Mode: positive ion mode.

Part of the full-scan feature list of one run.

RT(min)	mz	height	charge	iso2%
17.14	472.485	1.8e1	-	-
17.15	563.527	7.0e1	-	-
17.15	520.485	6.7e1	-	-
17.15	770.830	5.9e1	-	-
17.15	699.632	5.4e1	-	-
17.15	441.314	5.1e1	-	-
17.15	509.478	4.9e1	-	-
17.15	639.647	4.6e1	-	-
17.15	571.486	4.5e1	-	-
17.15	655.602	4.3e1	-	-
17.15	492.448	4.3e1	-	-
17.15	726.677	4.1e1	-	-
17.15	518.464	4.1e1	-	-
17.15	521.473	4.0e1	-	-
17.15	490.432	2.7e1	-	-
17.15	486.502	2.7e1	-	-
17.15	505.440	2.4e1	-	-
17.16	512.517	7.4e1	-	-
17.16	637.642	7.3e1	-	-
17.16	643.581	6.7e1	-	-
17.16	615.547	6.5e1	-	-
17.16	399.308	6.3e1	-	-
17.16	730.713	5.3e1	-	-
17.16	469.928	5.1e1	-	-
17.16	705.684	5.0e1	-	-
17.16	509.484	3.5e1	-	-
17.17	482.463	5.0e1	-	-
17.17	599.526	4.8e1	-	-
17.17	545.478	4.4e1	-	-
17.17	542.567	4.2e1	-	-
17.17	752.539	3.1e1	-	-
17.17	408.362	1.9e1	-	-
17.17	565.540	7.3e1	-	-
17.17	587.518	6.3e1	-	-
17.17	669.609	4.7e1	-	-
17.17	484.478	4.4e1	-	-
17.17	746.730	4.2e1	-	-
17.17	575.412	4.2e1	-	-
17.17	429.312	2.8e1	-	-
17.17	516.459	2.5e1	-	-
17.17	445.332	1.3e1	-	-
17.18	684.636	6.9e1	-	-
17.18	508.482	6.1e1	-	-
17.18	714.686	5.3e1	-	-
17.18	713.657	2.8e1	-	-
17.18	149.931	2.0e1	-	-
17.19	706.700	7.4e1	-	-
17.19	546.492	7.0e1	-	-
17.19	627.575	6.3e1	-	-
17.19	531.389	5.8e1	-	-
17.19	441.309	5.2e1	-	-
17.19	401.941	4.2e1	-	-
17.19	688.452	3.9e1	-	-
17.19	519.470	3.8e1	-	-
17.19	533.484	3.8e1	-	-
17.19	711.667	3.3e1	-	-
17.19	502.441	2.2e1	-	-
17.19	465.421	1.8e1	-	-
17.20	716.690	6.2e1	-	-
17.20	737.549	5.8e1	-	-
17.20	702.852	5.6e1	-	-
17.20	541.539	4.2e1	-	-
17.20	147.933	2.1e1	-	-
17.20	809.868	1.9e1	-	-
17.20	243.939	1.4e1	-	-
17.21	675.647	6.7e1	-	-
17.21	718.714	6.6e1	-	-
17.21	777.537	5.3e1	-	-
17.21	697.637	4.8e1	-	-
17.21	974.803	3.1e1	-	-
17.21	761.758	2.1e1	-	-
17.21	147.937	1.8e1	-	-
17.22	631.592	7.2e1	-	-
17.22	700.653	7.1e1	-	-
17.22	537.518	6.9e1	-	-
17.22	731.494	5.8e1	-	-
17.22	754.431	3.6e1	-	-
17.22	530.457	3.5e1	-	-
17.22	870.766	3.0e1	-	-
17.22	749.543	2.9e1	-	-
17.22	438.382	2.2e1	-	-
17.23	655.582	5.8e1	-	-
17.23	406.324	4.1e1	-	-
17.23	1083.783	3.7e1	1	-
17.23	774.569	2.0e1	-	-
17.23	304.982	1.7e1	-	-
17.23	671.619	5.6e1	-	-
17.23	544.490	5.3e1	-	-
17.23	518.472	5.1e1	-	-
17.23	683.618	4.7e1	-	-
17.23	745.522	3.9e1	-	-
17.23	706.485	3.3e1	-	-
17.23	530.837	3.0e1	-	-
17.23	555.449	1.9e1	-	-
17.23	294.948	1.6e1	-	-
17.24	589.546	7.0e1	-	-
17.24	506.475	5.0e1	-	-
17.24	385.291	2.4e1	-	-
17.24	864.776	2.0e1	-	-
17.24	485.491	1.7e1	-	-
17.25	586.526	6.8e1	-	-
17.25	338.342	6.8e1	-	-
17.25	553.536	6.3e1	-	-
17.25	492.458	4.6e1	-	-
17.25	521.478	4.2e1	-	-
17.25	906.830	3.6e1	-	-
17.25	103.959	2.4e1	-	-
17.26	706.708	7.1e1	-	-
17.26	670.627	6.9e1	-	-
17.26	498.497	6.1e1	-	-
17.26	698.651	5.8e1	-	-
17.26	572.508	5.7e1	-	-
17.26	530.469	4.0e1	-	-
17.26	452.403	2.9e1	-	-
17.26	186.147	2.4e1	-	-
17.27	523.496	5.1e1	-	-
17.27	304.974	2.2e1	-	-
17.27	739.704	1.8e1	-	-
17.27	294.935	1.4e1	-	-
17.28	629.571	6.8e1	-	-
17.28	721.598	6.1e1	-	-
17.28	547.486	5.4e1	-	-
17.28	513.513	3.7e1	-	-
17.28	906.818	3.5e1	-	-
17.28	504.448	3.3e1	-	-
17.28	470.463	2.7e1	-	-
17.28	704.692	7.1e1	1	-
17.28	665.656	6.2e1	-	-
17.28	694.717	6.2e1	-	-
17.28	732.712	6.1e1	-	-
17.28	721.568	5.1e1	-	-
17.28	701.675	5.0e1	-	-
17.28	584.483	4.1e1	-	-
17.28	870.792	2.8e1	-	-
17.29	555.564	5.5e1	-	-
17.29	355.280	4.8e1	-	-
17.30	669.619	6.3e1	-	-
17.30	584.603	6.1e1	-	-
17.30	597.605	6.0e1	-	-
17.30	689.671	6.0e1	-	-
17.30	715.673	4.4e1	-	-
17.30	693.690	4.4e1	-	-
17.30	599.517	4.2e1	-	-
17.30	483.459	3.8e1	-	-
17.30	326.877	3.4e1	-	-
17.30	481.442	2.5e1	-	-
17.30	186.154	2.4e1	-	-
17.30	782.731	2.2e1	-	-
17.30	741.687	2.2e1	-	-
17.31	355.285	4.9e1	-	-
17.31	469.924	4.9e1	-	-
17.31	802.775	4.8e1	-	-
17.31	511.495	4.3e1	-	-
17.31	719.685	3.8e1	-	-
17.31	743.695	2.7e1	-	-
17.31	557.463	2.7e1	-	-
17.31	532.367	2.0e1	-	-
17.31	102.128	1.7e1	-	-
17.32	702.869	7.0e1	-	-
17.32	768.733	3.1e1	-	-
17.33	770.833	7.5e1	-	-
17.33	677.665	6.8e1	-	-
17.33	393.287	3.2e1	-	-
17.33	530.847	2.6e1	-	-
17.33	485.370	2.2e1	-	-
17.34	528.538	4.4e1	-	-
17.34	713.660	4.2e1	-	-
17.34	640.565	4.1e1	-	-
17.34	507.468	3.2e1	-	-
17.34	556.465	2.8e1	-	-
17.34	495.472	2.6e1	-	-
17.34	438.399	2.2e1	-	-
17.34	546.495	7.0e1	-	-
17.34	508.480	7.0e1	-	-
17.34	572.515	6.5e1	-	-
17.34	512.508	6.4e1	-	-
17.34	506.466	5.7e1	-	-
17.34	541.540	4.2e1	-	-
17.34	802.797	3.9e1	-	-
17.34	478.434	3.8e1	-	-
17.34	326.881	2.5e1	-	-
17.35	549.514	7.1e1	-	-
17.35	684.642	6.9e1	-	-
17.35	741.870	3.5e1	-	-
17.35	470.473	2.5e1	-	-
17.36	704.680	7.4e1	-	-
17.36	627.567	6.7e1	-	-
17.36	720.732	5.8e1	-	-
17.36	497.485	2.9e1	-	-
17.36	1006.753	2.8e1	-	-
17.36	456.450	2.2e1	-	-
17.36	136.021	1.8e1	-	-
17.37	702.667	6.9e1	-	-
17.37	629.572	6.4e1	-	-
17.37	583.477	2.7e1	-	-
17.37	450.396	2.5e1	-	-
17.38	487.366	6.5e1	-	-
17.38	712.668	5.3e1	-	-
17.38	401.935	4.5e1	-	-
17.38	492.446	3.9e1	-	-
